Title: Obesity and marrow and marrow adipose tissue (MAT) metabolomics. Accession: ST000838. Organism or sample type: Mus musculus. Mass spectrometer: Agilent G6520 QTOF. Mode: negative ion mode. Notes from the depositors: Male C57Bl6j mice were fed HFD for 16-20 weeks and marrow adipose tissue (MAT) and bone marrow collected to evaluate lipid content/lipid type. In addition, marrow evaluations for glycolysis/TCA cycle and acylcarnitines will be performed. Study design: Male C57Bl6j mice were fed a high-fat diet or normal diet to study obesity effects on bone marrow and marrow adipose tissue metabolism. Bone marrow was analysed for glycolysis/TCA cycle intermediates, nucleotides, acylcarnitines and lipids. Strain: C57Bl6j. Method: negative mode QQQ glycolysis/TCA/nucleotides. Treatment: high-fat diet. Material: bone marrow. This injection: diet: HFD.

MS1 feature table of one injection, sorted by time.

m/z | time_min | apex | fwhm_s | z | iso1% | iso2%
732.962 | 12.23 | 1.4e3 | 13 | - | - | -
532.003 | 12.24 | 4.6e3 | 16 | 1 | 18 | -
553.983 | 12.24 | 3.9e3 | 17 | - | - | -
355.000 | 12.24 | 3.3e3 | 13 | - | - | -
539.975 | 12.24 | 2.5e3 | 16 | - | - | -
687.020 | 12.24 | 1.8e3 | 14 | - | - | -
724.982 | 12.24 | 1.8e3 | 11 | - | - | -
723.018 | 12.24 | 1.7e3 | 18 | - | - | -
533.985 | 12.24 | 1.5e3 | 13 | - | - | -
760.973 | 12.24 | 1.4e3 | 18 | - | - | -
804.927 | 12.24 | 1.4e3 | 14 | - | - | -
611.947 | 12.26 | 2.8e3 | 19 | - | - | -
341.000 | 12.26 | 2.6e3 | 13 | - | - | -
462.915 | 12.26 | 1.4e3 | 7 | - | - | -
364.964 | 12.26 | 1.3e3 | 15 | - | - | -
229.944 | 12.28 | 2.1e3 | 27 | - | - | -
227.946 | 12.29 | 5.3e3 | 16 | - | - | -
303.234 | 12.29 | 3.2e3 | 183 | - | - | -
420.945 | 12.29 | 2.6e3 | 16 | - | - | -
627.930 | 12.29 | 1.9e3 | 10 | - | - | -
569.966 | 12.29 | 1.5e3 | 13 | - | - | -
418.966 | 12.31 | 4.9e3 | 22 | 1 | 16 | -
744.999 | 12.31 | 2.0e3 | 19 | - | - | -
378.971 | 12.31 | 1.8e3 | 16 | - | - | -
436.934 | 12.33 | 1.8e3 | 15 | - | - | -
476.926 | 12.33 | 1.6e3 | 24 | - | - | -
494.893 | 12.34 | 1.6e3 | 9 | - | - | -
392.971 | 12.34 | 1.4e3 | 4 | - | - | -
609.983 | 12.36 | 1.9e3 | 22 | - | - | -
643.923 | 12.36 | 1.3e3 | 13 | - | - | -
530.041 | 12.38 | 4.7e3 | 21 | 1 | 21 | -
552.022 | 12.38 | 3.7e3 | 22 | 1 | 25 | -
567.996 | 12.38 | 3.6e3 | 17 | 1 | 25 | -
546.015 | 12.38 | 3.0e3 | 15 | - | - | -
743.038 | 12.38 | 1.3e3 | 10 | - | - | -
774.992 | 12.39 | 1.5e3 | 4 | - | - | -
759.020 | 12.41 | 1.8e3 | 8 | 1 | 31 | -
412.117 | 12.41 | 1.6e3 | 26 | 1 | 28 | -
260.024 | 12.41 | 1.3e3 | 10 | - | - | -
492.932 | 12.42 | 2.2e3 | 14 | - | - | -
205.005 | 12.42 | 1.8e3 | 12 | - | - | -
830.986 | 12.42 | 1.8e3 | 12 | - | - | -
290.023 | 12.42 | 1.4e3 | 10 | - | - | -
623.997 | 12.44 | 3.3e3 | 12 | 1 | 25 | 46
391.137 | 12.44 | 2.0e3 | 19 | - | - | -
415.012 | 12.44 | 1.5e3 | 15 | - | - | -
290.018 | 12.44 | 1.3e3 | 14 | - | - | -
450.950 | 12.46 | 4.7e3 | 13 | - | - | -
528.081 | 12.46 | 4.3e3 | 10 | 1 | 21 | -
773.028 | 12.46 | 3.7e3 | 10 | 1 | 25 | -
417.004 | 12.46 | 3.7e3 | 14 | - | - | -
789.001 | 12.46 | 3.5e3 | 10 | 1 | 34 | 35
550.063 | 12.46 | 3.1e3 | 13 | - | - | -
208.021 | 12.46 | 3.1e3 | 21 | - | - | -
751.047 | 12.46 | 2.6e3 | 9 | 1 | 26 | -
862.935 | 12.46 | 1.9e3 | 11 | - | - | -
906.917 | 12.46 | 1.3e3 | 11 | - | - | -
655.944 | 12.47 | 5.0e3 | 11 | 1 | 22 | 57
228.048 | 12.47 | 4.1e3 | 20 | - | - | -
576.003 | 12.47 | 3.8e3 | 11 | 1 | 20 | 28
697.931 | 12.47 | 2.1e3 | 12 | - | - | -
735.070 | 12.47 | 2.1e3 | 10 | - | - | -
613.958 | 12.47 | 1.9e3 | 12 | - | - | -
757.055 | 12.47 | 1.9e3 | 11 | 1 | 38 | -
273.993 | 12.47 | 1.4e3 | 21 | - | - | -
832.981 | 12.47 | 1.4e3 | 7 | - | - | -
980.017 | 12.47 | 1.4e3 | 13 | 1 | 41 | 44
597.985 | 12.49 | 6.0e3 | 11 | 1 | 18 | 34
639.970 | 12.49 | 5.7e3 | 12 | 1 | 22 | 59
406.968 | 12.49 | 5.4e3 | 13 | 1 | 14 | 22
464.927 | 12.49 | 4.4e3 | 13 | - | - | -
129.035 | 12.49 | 3.7e3 | 18 | - | - | -
466.925 | 12.49 | 2.5e3 | 13 | - | - | -
767.020 | 12.49 | 1.9e3 | 11 | - | - | -
305.996 | 12.49 | 1.7e3 | 20 | - | - | -
699.928 | 12.49 | 1.7e3 | 9 | - | - | -
731.873 | 12.49 | 1.7e3 | 12 | - | - | -
566.870 | 12.49 | 1.5e3 | 10 | - | - | -
244.017 | 12.49 | 1.5e3 | 17 | - | - | -
219.979 | 12.51 | 6.2e3 | 16 | - | - | -
490.938 | 12.51 | 3.0e3 | 17 | - | - | -
671.918 | 12.51 | 2.8e3 | 12 | - | - | -
223.994 | 12.51 | 2.7e3 | 17 | - | - | -
301.917 | 12.51 | 2.5e3 | 20 | - | - | -
804.977 | 12.51 | 2.4e3 | 9 | 1 | 26 | 46
846.961 | 12.51 | 2.3e3 | 11 | 1 | 30 | 67
713.903 | 12.51 | 2.2e3 | 14 | - | - | -
715.898 | 12.51 | 2.0e3 | 13 | 1 | 26 | -
864.932 | 12.51 | 1.5e3 | 11 | 1 | 35 | -
323.964 | 12.51 | 1.4e3 | 21 | - | - | -
506.912 | 12.52 | 4.3e3 | 15 | 1 | 15 | 68
281.970 | 12.52 | 3.7e3 | 17 | - | - | -
221.977 | 12.52 | 2.8e3 | 16 | - | - | -
283.949 | 12.52 | 2.7e3 | 24 | - | - | -
289.967 | 12.52 | 2.7e3 | 20 | - | - | -
259.933 | 12.52 | 2.5e3 | 17 | - | - | -
524.883 | 12.52 | 2.5e3 | 14 | - | - | -
430.985 | 12.52 | 1.8e3 | 16 | - | - | -
564.872 | 12.52 | 1.7e3 | 16 | - | - | -
673.916 | 12.52 | 1.7e3 | 12 | - | - | -
